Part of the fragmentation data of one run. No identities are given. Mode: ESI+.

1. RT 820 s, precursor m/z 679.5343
strong (>30%): 566.4340 580.4503
medium (5-30%): 231.0966 344.2321 449.3530 548.4328 562.5139
weak (<5%): 213.1031 467.3765 651.5543 661.5569

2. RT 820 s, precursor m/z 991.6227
strong (>30%): 513.3396 920.6525 963.7424 973.7579
medium (5-30%): 283.1340 311.1505 424.2141 479.4405 495.3369 497.4830 642.5092 660.5038 789.6221 807.5433 902.6386 973.1147
weak (<5%): 828.6575 844.6401

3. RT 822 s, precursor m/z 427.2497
strong (>30%): 427.2499
medium (5-30%): 179.0007 194.9956 247.0632 261.0788 263.0578 265.0736 279.0891
weak (<5%): 164.9849 180.9800 197.0112 210.9906 213.0062 277.0737 279.0529 281.0686 329.1412 347.1516

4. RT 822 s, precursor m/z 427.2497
strong (>30%): 178.9659 247.0201 261.0230 329.0936 409.3408
medium (5-30%): 165.0166 194.9454 223.1432 263.0728 264.9796 277.0421 279.0726 343.2154 345.0565 347.1806 371.2806
weak (<5%): 391.3791 410.2690

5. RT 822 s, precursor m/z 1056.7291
strong (>30%): 629.3772 643.3760 647.3637 661.3955 1038.7284
medium (5-30%): 578.4340 592.3740 891.8262 1020.8562
weak (<5%): 611.3850 625.4852 665.3851 691.6179 709.5109 873.8206 1024.5898 1028.8187 1039.8158

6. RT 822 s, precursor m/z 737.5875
strong (>30%): 718.7462 719.6044
medium (5-30%): 380.3433 679.5953 701.5930 720.5660
weak (<5%): 538.5624 653.4943 669.4496 678.5789 681.3319 691.5757 692.6285 693.6401 700.6215 705.5936 709.4790

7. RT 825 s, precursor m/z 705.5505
strong (>30%): 592.4897 606.5239
medium (5-30%): 231.1473 344.2660 475.4446 574.4982 588.5268 687.6110
weak (<5%): 493.4555 677.5751

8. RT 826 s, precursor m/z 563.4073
strong (>30%): 495.3069
medium (5-30%): 341.2129 371.1924 427.2807 439.2742 544.6028 545.4573
weak (<5%): 305.1404 465.2944 477.2978 493.4640 495.9732 507.3395 527.4288

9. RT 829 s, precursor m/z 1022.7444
strong (>30%): 296.1965 368.3511 396.3455 397.2411 465.3659 478.3019 550.4569 578.4519 591.3854 609.3937
medium (5-30%): 183.1129 201.1228 314.2064 427.2885 496.3096 514.3187 581.4058 627.4084

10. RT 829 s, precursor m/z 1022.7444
strong (>30%): 609.4100 627.3938
medium (5-30%): 558.3568 891.7410 1004.7214
weak (<5%): 591.4600 645.4109 873.6917

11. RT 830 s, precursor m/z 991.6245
strong (>30%): 513.2803 789.5103 807.5135 920.6902 963.6642 973.7247
medium (5-30%): 283.0945 311.0781 424.1923 479.3887 495.2869 497.4529 582.3696 642.4603 660.4455 902.5913 920.0471 972.9525

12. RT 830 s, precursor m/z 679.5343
strong (>30%): 566.4460
medium (5-30%): 231.1057 344.2679 449.3893 548.4448 580.5058 660.5756 661.5848
weak (<5%): 213.1038 562.5123 567.0841 579.8610 643.5964 651.4752 662.4761

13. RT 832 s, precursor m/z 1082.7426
strong (>30%): 643.4222 661.4149 1064.7583
medium (5-30%): 1024.7728 1082.7499
weak (<5%): 592.4721 625.3292 628.5809 629.5703 641.3643 647.4079 659.1991 679.4496 899.6661 917.7966 1023.7636

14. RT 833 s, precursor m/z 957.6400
strong (>30%): 479.3386 755.5569 773.5955 886.7255 929.7816 939.7007
medium (5-30%): 277.1276 390.2734 642.5205 660.4494 844.7659 868.7216 886.0382
weak (<5%): 249.1450 461.3434 497.5084 681.5977 868.0243

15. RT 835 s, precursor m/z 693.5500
strong (>30%): 580.4590
medium (5-30%): 245.1742 358.3323 449.4203 562.5195 675.6041
weak (<5%): 227.1628 467.3881 552.5834 665.6116 674.7380

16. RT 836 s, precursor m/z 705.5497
strong (>30%): 592.5038
medium (5-30%): 231.1440 344.2461 475.4507 574.5355 606.4662 686.7684 687.6222
weak (<5%): 245.1692 493.4683 588.5156 669.6188 677.5280 688.4791

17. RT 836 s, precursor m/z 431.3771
strong (>30%): 395.3722 413.3701
medium (5-30%): 385.4646 394.3430 412.3965
weak (<5%): 175.1067 176.1103 254.1659 255.1702 272.2097 273.2119 296.1719 297.2530 305.3656 315.3684 371.4265 393.3843 411.4365

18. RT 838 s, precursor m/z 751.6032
strong (>30%): 693.5415 733.6562
medium (5-30%): 456.3983 474.4417 475.3761 494.6013 512.4163 513.4773 705.8055 706.6487 715.6712 719.7670 732.6971 734.6558
weak (<5%): 457.4871 495.4234 683.6287 691.6679

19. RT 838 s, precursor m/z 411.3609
strong (>30%): 393.3606
medium (5-30%): 271.1812 313.2136 351.2524 352.3392 355.2149 383.4089 411.3627
weak (<5%): 175.1716 275.3080 287.1940 289.1024 299.3147 327.3116 341.2423 353.3794 375.3277 394.3388

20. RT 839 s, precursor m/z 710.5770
strong (>30%): 692.5588
medium (5-30%): 516.5342 674.6074 693.5564
weak (<5%): 513.3745 530.5104 548.4864 578.5906 596.6749 652.5729 675.5540

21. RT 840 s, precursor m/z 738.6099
strong (>30%): 199.1802 245.1855 421.3782 449.3729
medium (5-30%): 132.1016 184.0730 200.1640 227.1751 336.2889 403.3661 427.2898 466.3992 467.3839 534.4616
weak (<5%): 314.2065 399.2964 580.4680 665.5553

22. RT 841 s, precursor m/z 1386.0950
strong (>30%): 693.5889 1368.0033
medium (5-30%): 358.3425 449.4976 580.4734 665.7302 1350.0992 1353.6329 1368.8787
weak (<5%): 562.5417 757.4877 838.4708 1119.9036 1186.0890 1310.9409 1313.1345 1351.3196

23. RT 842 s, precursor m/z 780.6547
strong (>30%): 693.6098 762.6486
medium (5-30%): 409.3830 692.7319 744.7806 763.5278
weak (<5%): 245.1468 351.2756 352.2214 410.4150 694.3590 712.5562 722.0611 722.7477 726.7411 748.5082 752.6937

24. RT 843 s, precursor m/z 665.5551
strong (>30%): 466.4093 534.5143 647.5606
medium (5-30%): 200.0989 313.2551 384.3145 401.3332 449.3186 552.4441 580.4977 609.3825 629.4886 646.8604 648.5110 665.5532
weak (<5%): 295.2112 463.3436 597.4210

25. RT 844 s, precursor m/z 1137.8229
strong (>30%): 1119.9004
medium (5-30%): 717.4013 718.4186 859.4731 899.8111 1093.9552 1101.9207 1105.7855 1110.0109
weak (<5%): 898.7762

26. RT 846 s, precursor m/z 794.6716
strong (>30%): 776.6246 794.6831
medium (5-30%): 693.5881 748.6834 758.6147 762.6533 777.6068
weak (<5%): 718.6246 734.6689 736.6702 750.6301 759.6838

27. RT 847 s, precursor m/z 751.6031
strong (>30%): 693.6392 733.6221
medium (5-30%): 693.0176 705.6287 706.7276 715.6954 716.7061 719.5678 732.7115 734.7363
weak (<5%): 512.5046 573.7181 579.5712 591.6628 649.6693 687.7133 691.5446 697.6964

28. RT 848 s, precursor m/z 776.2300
strong (>30%): 184.0728
medium (5-30%): 185.0765 500.3935 512.3562
weak (<5%): 120.0807 313.1551 463.3990 498.3748 733.6387 739.5979 747.5441 757.6243

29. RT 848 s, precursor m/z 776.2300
strong (>30%): 741.0078 757.6322 758.6309
medium (5-30%): 184.0113 281.0060 355.0261 371.0901 429.1645 445.1222 500.4832 503.1227 512.4831 519.1273 707.4973 715.6979 731.6236 733.7219 739.6513

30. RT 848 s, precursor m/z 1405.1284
strong (>30%): 1387.0730
medium (5-30%): 536.0713 712.6865 914.6429 1028.6130 1144.1428 1201.8793 1205.1405 1258.5359 1266.8777 1318.7650 1337.7810 1344.8011 1352.1985 1361.0441 1368.9623 1369.9946 1387.9812

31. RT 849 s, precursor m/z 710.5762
strong (>30%): 692.6517
medium (5-30%): 516.6296 674.7023 693.5964
weak (<5%): 530.7057 665.6045 675.5651

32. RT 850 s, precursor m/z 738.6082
strong (>30%): 245.1855 421.3782 449.3728
medium (5-30%): 132.1015 184.0731 199.1802 200.1640 227.1750 427.2907 466.3988 467.3833 534.4615 578.5334
weak (<5%): 231.1698 380.3153 463.3890 580.4667 665.5587

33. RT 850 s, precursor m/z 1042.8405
strong (>30%): 1024.7875
medium (5-30%): 604.7400 622.6002 704.9977 731.4611 910.9427 912.6829 926.3875 960.8268 974.7220 980.9646 984.2062 996.8444 1006.8137 1010.9085 1011.7865 1025.8439
weak (<5%): 638.5670

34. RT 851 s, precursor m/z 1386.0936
strong (>30%): 693.5637 1386.0836
medium (5-30%): 358.1696 449.7159 580.4460 641.5886 675.6945 705.8178 713.5114 817.0804 1040.1049 1051.0710 1182.9733 1185.9576 1318.2190 1358.9686 1368.0256 1368.9718

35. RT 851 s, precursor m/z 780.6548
strong (>30%): 184.0727 234.0508 245.1855 500.3917 762.6217
medium (5-30%): 109.1004 133.0996 135.0780 149.0238 181.1941 414.1036 421.3743 449.3706 498.3811 516.3877 534.6586 645.4575

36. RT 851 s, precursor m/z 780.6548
strong (>30%): 693.5779 762.6217
medium (5-30%): 722.6658 744.5919 763.5618
weak (<5%): 245.1690 409.4148 500.4339 620.6763 639.5592 691.8622 694.3643 712.4850 720.6953 734.6910 745.4702 748.7161 752.6716

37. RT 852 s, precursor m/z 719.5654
strong (>30%): 606.4945
medium (5-30%): 245.1528 358.2981 475.4477 588.5158 701.6035
weak (<5%): 227.1594 493.3994 578.6267 605.1447 691.5598 700.6033

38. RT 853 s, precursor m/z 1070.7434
strong (>30%): 643.4781 661.4571 1052.8446
medium (5-30%): 592.4650 657.4866 675.4865 905.7675
weak (<5%): 625.5065 887.7213 1053.9554

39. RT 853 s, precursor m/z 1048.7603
strong (>30%): 132.1015 201.1228 296.1951 314.2056 397.2442 491.3825 509.3941 576.4723 591.3847 604.4663 609.3948
medium (5-30%): 394.3670 422.3613 478.3010 496.3106 581.4034 622.4756 627.4026

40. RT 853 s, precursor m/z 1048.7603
strong (>30%): 609.3971 627.4159 1030.7328
medium (5-30%): 558.3456
weak (<5%): 591.3553 628.2080 645.3904 899.8212 917.7158 1012.9111 1016.7366 1031.8923

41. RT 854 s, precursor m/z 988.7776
strong (>30%): 988.7763
weak (<5%): 143.0700

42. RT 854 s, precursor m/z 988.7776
strong (>30%): 970.3023 970.9477 971.9229

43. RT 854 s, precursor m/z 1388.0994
strong (>30%): 1369.9728
medium (5-30%): 450.4342 693.7190 694.7419 695.7136 871.6400 1109.8380 1143.0013 1146.0277 1251.8278 1314.0446 1315.1445 1327.9637 1343.9873 1352.0411 1353.2036 1356.0720 1371.0485

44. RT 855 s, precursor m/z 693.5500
strong (>30%): 580.5109
medium (5-30%): 245.1362 358.2621 449.3820 562.4553 579.8715 675.5775
weak (<5%): 227.1136 467.3853 552.4338 594.5055 665.5191

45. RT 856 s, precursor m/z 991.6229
strong (>30%): 513.3061 789.5318 902.6155 920.6338 963.7433 973.7899
medium (5-30%): 283.1092 311.1100 424.2110 479.4321 495.2516 497.4116 642.5132 660.4805 807.6266 972.9616
weak (<5%): 828.6240 862.7657

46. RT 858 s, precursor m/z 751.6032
strong (>30%): 733.6107
medium (5-30%): 693.5109 706.6007 715.5629 719.6183 732.6925 734.5387
weak (<5%): 245.2399 625.3624 627.4082 675.7134 683.6081 691.7374 695.4448 705.6377 709.7640 718.7744 723.7362

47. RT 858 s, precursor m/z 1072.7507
strong (>30%): 644.4696 645.4702 661.4490 662.4816 663.4637 1054.7860
medium (5-30%): 643.5391 676.4625 1036.7734
weak (<5%): 593.4485 594.4843 626.5474 648.5303 658.5019 677.5352 907.7709 1040.8003 1055.7288

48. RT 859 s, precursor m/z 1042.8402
strong (>30%): 1024.7555
medium (5-30%): 620.5632 622.6282 696.6604 728.8474 764.5254 765.4816 828.7306 1006.8039 1010.7186 1014.7355 1025.8676
weak (<5%): 594.4548 877.8288 910.8253 974.7135 992.6664 1034.1984

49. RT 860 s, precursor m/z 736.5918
strong (>30%): 380.3149 690.4708
medium (5-30%): 116.0701 184.0728 381.3176 439.3883 440.3925 474.3769 498.3773 634.4092 718.5350
weak (<5%): 265.2515 398.3224 560.5360 663.4417 689.4704 717.5433 718.6362

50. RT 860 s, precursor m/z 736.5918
strong (>30%): 690.5433 717.5906 718.6276
medium (5-30%): 380.3260 381.3094 439.4583 680.5168 689.5467 700.6382 719.6043
weak (<5%): 440.4448 474.3593 498.4925 560.6078 581.3475 678.5706 691.5029 701.6689

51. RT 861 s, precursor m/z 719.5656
strong (>30%): 606.4523
medium (5-30%): 245.1376 358.2870 475.4012 588.4777 701.6120
weak (<5%): 227.1201 493.3937 578.4955 607.1408 691.6019

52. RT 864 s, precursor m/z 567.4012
strong (>30%): 363.2226 427.3009 499.3736 548.6296 549.4749
medium (5-30%): 261.1961 273.0670 295.1370 301.0909 307.2411 431.1816 441.3321 443.3197 481.4354 498.4646 511.3585 531.4551 550.4954

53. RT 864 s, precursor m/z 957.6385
strong (>30%): 479.3615 755.5354 773.5250 868.6180 886.6281 929.6967 939.7863
medium (5-30%): 249.1099 277.0728 390.2294 461.3102 497.4149 642.4839 660.4294 844.5663 921.7489 938.8783
weak (<5%): 478.7397

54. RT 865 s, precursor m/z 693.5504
strong (>30%): 580.4027
medium (5-30%): 245.1189 358.2264 449.3519 562.4567 675.5740
weak (<5%): 227.0873 231.0975 344.2330 463.3714 467.3086 665.5816 674.5966

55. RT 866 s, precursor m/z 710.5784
strong (>30%): 692.6315
medium (5-30%): 674.6579 691.6923 693.5154 710.5760

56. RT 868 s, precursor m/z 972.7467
strong (>30%): 972.7468
weak (<5%): 99.0437 101.0593

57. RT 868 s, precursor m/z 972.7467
strong (>30%): 953.9525 954.8575

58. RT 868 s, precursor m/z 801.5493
strong (>30%): 184.0728
medium (5-30%): 185.0764 562.4329 563.4331 783.6572
weak (<5%): 474.3803 475.3835 545.4211 765.6530

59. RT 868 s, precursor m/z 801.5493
strong (>30%): 219.1069 783.6091
medium (5-30%): 184.0202 562.5078 563.5046 733.4017 765.6329 784.5011
weak (<5%): 457.3724 474.5759 545.4023 717.5499 741.6776 743.5588 745.5375 757.5682 764.9965 769.6564

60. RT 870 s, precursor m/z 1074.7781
strong (>30%): 654.6324
medium (5-30%): 622.6057 750.6501 786.6612 942.8056 1038.8131 1042.7993 1056.8019
weak (<5%): 718.6917 732.6667 768.6622 770.7350 928.8062 984.8792

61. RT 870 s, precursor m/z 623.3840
strong (>30%): 455.1973 511.2596
medium (5-30%): 399.1346 567.3221

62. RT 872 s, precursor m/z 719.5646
strong (>30%): 606.4544 701.5648
medium (5-30%): 245.1496 358.2612 475.3977 588.4677 700.5715
weak (<5%): 227.0827 493.3938 651.4222 683.5723 691.5670

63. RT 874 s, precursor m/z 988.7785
strong (>30%): 698.6591 699.6501
medium (5-30%): 970.9099

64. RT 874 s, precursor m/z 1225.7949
strong (>30%): 826.5070 950.6190 1097.7552 1207.8748
medium (5-30%): 536.4565 690.5848 713.4617 837.5870 1189.9258 1193.6681 1207.2491
weak (<5%): 689.9848 836.9481 1096.6873 1149.8564 1197.9694 1209.0251 1216.8712

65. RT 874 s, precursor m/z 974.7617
strong (>30%): 974.7604
weak (<5%): 101.0593 129.0544

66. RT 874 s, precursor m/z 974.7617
strong (>30%): 956.9065
medium (5-30%): 956.0703

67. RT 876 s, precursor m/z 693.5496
strong (>30%): 580.4881 675.6230
medium (5-30%): 245.1734 358.3060 449.4033 562.5302 594.5587 657.6009 674.7690
weak (<5%): 227.1453 231.1398 344.3389 463.5081 579.2746 637.3948 647.4916 665.5331 676.6014

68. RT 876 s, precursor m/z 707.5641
strong (>30%): 199.1802 435.3938 463.3883
medium (5-30%): 132.1015 164.0927 227.1752 245.1854 350.3050 368.3147 481.3990
weak (<5%): 95.0850 109.1007 155.1173 200.1639 369.0958 480.4153 548.4781 689.5870

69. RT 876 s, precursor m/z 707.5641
strong (>30%): 594.4577
medium (5-30%): 245.1490 358.3073 463.4157 576.4683 688.7109 689.6128
weak (<5%): 227.1285 566.5733 595.1189 639.3858 671.7006 679.6102

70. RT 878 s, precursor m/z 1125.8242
strong (>30%): 1107.9437
medium (5-30%): 643.4378 644.4681 661.4453 662.4502 1089.7668 1093.9213 1108.9012
weak (<5%): 597.4124 613.4139 787.6008 847.4186 911.6857 1023.8442 1040.6179 1049.9501 1067.5494 1090.6085

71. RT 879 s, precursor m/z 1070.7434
strong (>30%): 643.4277 661.4334 1052.8177
weak (<5%): 592.5332 625.5200 629.4124 647.4688 679.4937 887.7318 905.7612

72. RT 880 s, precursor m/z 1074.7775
strong (>30%): 654.6069
medium (5-30%): 622.6017 750.6443 786.6509 942.8109 1038.7985 1042.7815 1056.8148
weak (<5%): 655.4858 696.6752 718.6170 732.7321 768.6940 770.7480 928.7292 984.8480

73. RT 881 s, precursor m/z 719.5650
strong (>30%): 606.5060
medium (5-30%): 245.1430 358.2671 475.4165 588.5522 700.6732 701.6174
weak (<5%): 227.1431 409.3312 493.3541 578.6207 607.3024 683.6485 691.5635 702.5736

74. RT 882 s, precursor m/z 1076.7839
strong (>30%): 654.7195 655.6769 656.6710 944.8448
medium (5-30%): 622.6464 623.6554 624.6768 751.7008 752.7147 770.7513 787.7496 788.8083 930.8210 943.8624 1040.8507 1044.8578 1058.0201 1058.8766

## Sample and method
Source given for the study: soil microbial community
Instrument: LTQ Orbitrap Velos Pro
Sample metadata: time: 0 min after wet-up; method: LC-MS/MS positive mode, reversed-phase lipidomics; material: arid grassland soil; treatment: dry soil, no rewetting
Title: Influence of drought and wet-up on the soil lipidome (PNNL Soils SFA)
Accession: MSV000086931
